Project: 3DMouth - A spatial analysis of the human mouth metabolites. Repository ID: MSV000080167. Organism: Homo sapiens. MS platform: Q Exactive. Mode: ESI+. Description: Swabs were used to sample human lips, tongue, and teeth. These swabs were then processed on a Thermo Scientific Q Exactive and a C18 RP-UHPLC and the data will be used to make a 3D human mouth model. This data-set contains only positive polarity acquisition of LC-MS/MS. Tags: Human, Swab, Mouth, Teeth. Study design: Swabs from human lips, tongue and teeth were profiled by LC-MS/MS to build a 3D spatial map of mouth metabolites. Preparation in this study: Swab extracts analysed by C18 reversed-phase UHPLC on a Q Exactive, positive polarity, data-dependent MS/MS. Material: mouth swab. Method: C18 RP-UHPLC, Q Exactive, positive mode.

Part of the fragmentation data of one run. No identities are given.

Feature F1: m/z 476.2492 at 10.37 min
> 30 % at m/z 155.0702, 200.2372, 433.2068.
10–30 % at m/z 173.0810, 201.2410, 217.1103, 389.1884, 434.2102.
≤ 10 % at m/z 111.0454, 156.0748.

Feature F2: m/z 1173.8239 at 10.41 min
> 30 % at m/z 103.0757, 1173.8208.
10–30 % at m/z 147.1016, 255.2315, 269.2470.
≤ 10 % at m/z 89.0611, 104.0801, 133.0873, 147.0491, 225.0446.

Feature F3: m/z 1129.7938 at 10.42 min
> 30 % at m/z 103.0757, 1129.7943.
10–30 % at m/z 147.1018.
≤ 10 % at m/z 89.0602, 91.0588, 147.0489, 225.0460, 255.2319, 269.2472, 299.0609.

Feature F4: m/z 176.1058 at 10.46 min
> 30 % at m/z 82.0531, 134.0713, 135.0792, 176.1059.
10–30 % at m/z 93.0453, 94.0530, 95.0608, 135.0668, 136.0742, 136.0862.

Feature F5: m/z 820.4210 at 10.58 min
> 30 % at m/z 103.0757.
10–30 % at m/z 89.0602, 147.1015.
≤ 10 % at m/z 91.0589, 95.0164, 104.0804, 133.0863, 147.0474, 225.0465, 299.0625.

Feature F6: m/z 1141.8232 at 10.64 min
> 30 % at m/z 103.0758, 1141.8306.
≤ 10 % at m/z 89.0611, 95.0174, 104.0801, 147.0483, 147.1017, 309.2836, 310.2863, 859.5816.

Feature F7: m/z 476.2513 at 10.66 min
> 30 % at m/z 155.0702, 200.2372, 433.2061.
10–30 % at m/z 173.0811, 201.2407, 217.1066, 434.2093.
≤ 10 % at m/z 111.0459, 156.0756, 389.1884.

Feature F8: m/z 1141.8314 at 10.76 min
> 30 % at m/z 103.0757, 1141.8309.
≤ 10 % at m/z 89.0607, 95.0168, 133.0860, 147.1024, 309.2821, 642.8669, 859.5824, 1091.9237.

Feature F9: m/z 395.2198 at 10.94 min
> 30 % at m/z 116.9722, 158.9975, 173.0107, 174.9924, 177.0081, 189.0057, 331.1783, 333.1737, 349.1891, 367.1985.

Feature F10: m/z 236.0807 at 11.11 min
> 30 % at m/z 155.0702, 163.0301, 213.9225, 236.0804.
10–30 % at m/z 169.9327, 183.9120, 201.9228, 203.9414, 214.0855, 231.9335.

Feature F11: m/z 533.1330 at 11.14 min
> 30 % at m/z 179.0003, 267.0579, 271.0306, 289.0364, 377.0891, 533.1308.
10–30 % at m/z 102.0927, 315.0582, 336.8076, 378.0963.

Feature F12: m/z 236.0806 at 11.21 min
> 30 % at m/z 155.0702, 213.9226, 236.0804.
10–30 % at m/z 163.0278, 169.9330, 183.9123, 201.9225, 203.9417, 214.0855, 231.9331.

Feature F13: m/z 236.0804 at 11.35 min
> 30 % at m/z 213.9225.
10–30 % at m/z 155.0703, 169.9327, 183.9120, 201.9227, 203.9384, 219.9331, 231.9327, 236.0842.
≤ 10 % at m/z 214.9268.

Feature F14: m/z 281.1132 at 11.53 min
> 30 % at m/z 219.0762, 231.9031, 237.0869.
10–30 % at m/z 89.0602, 107.0706, 193.0999, 208.8831, 236.8819, 241.8833, 253.8807.

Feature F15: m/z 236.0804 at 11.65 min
> 30 % at m/z 213.9226.
10–30 % at m/z 155.0702, 169.9329, 183.9121, 201.9225, 203.9385, 219.9331, 231.9331.
≤ 10 % at m/z 214.0857, 214.9263.

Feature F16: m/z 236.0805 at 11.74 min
> 30 % at m/z 213.9225.
10–30 % at m/z 155.0702, 169.9328, 183.9120, 201.9226, 203.9386, 219.9329, 231.9331, 236.0803.
≤ 10 % at m/z 214.9226.

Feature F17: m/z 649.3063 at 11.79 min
> 30 % at m/z 155.0702.
10–30 % at m/z 173.0830, 217.1103.
≤ 10 % at m/z 83.0503, 111.0451, 129.0545, 194.0402, 348.7749, 477.2440, 624.6845.

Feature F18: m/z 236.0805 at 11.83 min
> 30 % at m/z 213.9226.
10–30 % at m/z 155.0702, 169.9329, 183.9121, 201.9225, 203.9383, 219.9366, 231.9333, 236.0804.
≤ 10 % at m/z 163.0278.

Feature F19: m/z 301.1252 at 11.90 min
> 30 % at m/z 301.1255.
10–30 % at m/z 224.9012, 251.8888, 254.8524.
≤ 10 % at m/z 84.9610, 155.0721, 206.8898, 213.9086, 256.8559, 269.8536.

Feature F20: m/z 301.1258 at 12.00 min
> 30 % at m/z 301.1255.
10–30 % at m/z 224.9017, 251.8896.
≤ 10 % at m/z 84.9607, 87.0457, 155.0719, 254.8488, 254.8884, 256.8869, 277.8672.
